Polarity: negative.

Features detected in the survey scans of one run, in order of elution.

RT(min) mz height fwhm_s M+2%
3.53 85.030 5.8e5 14 -
3.53 275.041 1.3e5 41 -
3.53 215.068 6.4e4 18 -
3.53 126.020 4.2e4 62 -
3.55 133.014 3.8e5 79 -
3.55 236.005 1.8e5 58 -
3.55 392.053 1.0e5 23 -
3.55 266.999 6.7e4 29 -
3.55 132.868 5.1e4 8 -
3.55 164.029 4.5e4 29 -
3.55 277.057 4.1e4 21 -
3.60 192.067 4.1e4 30 -
3.63 145.051 4.4e4 50 -
3.65 199.025 5.1e4 41 -
3.67 478.102 4.7e4 70 -
3.68 348.030 6.6e4 22 -
3.68 185.010 5.5e4 23 -
3.68 337.042 4.9e4 30 -
3.68 155.072 4.8e4 18 -
3.70 943.190 7.6e4 29 -
3.70 145.010 5.4e4 14 -
3.72 469.115 1.2e5 10 -
3.73 351.058 1.1e5 29 -
3.73 459.057 9.3e4 29 -
3.73 962.203 5.9e4 34 -
3.73 129.014 4.2e4 11 -
3.75 82.030 4.0e4 38 -
3.78 491.084 7.5e4 42 -
3.78 103.999 5.3e4 68 -
3.80 572.080 4.7e4 33 -
3.80 977.173 4.3e4 26 -
3.80 975.214 4.2e4 18 -
3.80 942.193 4.0e4 29 -
3.83 869.188 1.0e5 32 -
3.83 447.058 4.2e4 28 -
3.83 887.565 4.2e4 33 -
3.83 944.192 4.2e4 13 -
3.85 467.121 1.8e5 36 -
3.85 768.555 4.8e4 13 -
3.85 868.190 4.3e4 21 -
3.88 115.040 1.0e5 52 -
3.90 795.150 1.0e5 33 -
3.90 960.203 9.0e4 39 -
3.90 261.062 5.4e4 28 -
3.90 155.083 4.1e4 12 -
3.93 347.027 4.1e5 54 -
3.93 468.117 3.3e5 48 -
3.93 245.031 3.2e5 27 -
3.93 208.986 2.1e5 60 -
3.93 179.054 1.9e5 33 -
3.93 751.150 1.0e5 21 -
3.93 224.044 4.2e4 18 -
3.93 743.546 4.0e4 18 -
3.95 294.994 1.1e5 47 -
3.95 573.076 9.8e4 35 -
3.95 351.075 6.3e4 9 -
3.95 469.129 4.3e4 24 -
3.95 857.177 7.0e4 13 -
3.95 891.243 6.7e4 22 -
3.95 366.083 4.3e4 30 -
3.98 195.042 6.9e4 25 -
3.98 112.040 4.9e4 85 -
4.00 855.173 5.3e5 30 -
4.00 142.999 3.0e5 10 -
4.00 335.043 2.6e5 15 -
4.00 854.176 2.5e5 31 -
4.00 961.201 2.0e5 36 -
4.00 141.067 1.5e5 22 -
4.00 77.013 1.3e5 30 -
4.00 134.061 1.3e5 31 -
4.00 837.163 1.2e5 28 -
4.00 747.149 7.9e4 18 -
4.00 163.015 7.0e4 19 -
4.00 836.166 6.5e4 27 -
4.00 224.057 6.2e4 16 -
4.00 334.047 5.8e4 16 -
4.00 495.097 4.8e4 30 -
4.00 160.025 4.2e4 10 -
4.00 220.179 4.1e4 8 -
4.00 263.058 4.0e4 15 -
4.03 154.999 3.3e5 19 -
4.03 219.015 2.8e5 25 -
4.03 177.041 2.0e5 45 -
4.03 134.048 1.2e5 25 -
4.03 157.015 9.6e4 22 -
4.03 871.145 5.2e4 24 -
4.03 100.041 4.2e4 7 -
4.03 372.972 4.1e4 12 -
4.05 477.101 5.1e4 18 -
4.05 309.047 4.3e4 18 -
4.07 469.067 5.9e4 24 -
4.08 365.079 2.3e5 43 -
4.08 505.101 2.2e5 37 -
4.08 215.068 1.1e5 19 -
4.08 997.269 5.0e4 7 -
4.10 713.125 1.5e5 22 -
4.10 278.024 1.4e5 20 -
4.10 709.073 4.7e4 7 -
4.10 860.616 4.2e4 16 -
4.10 854.599 4.0e4 7 -
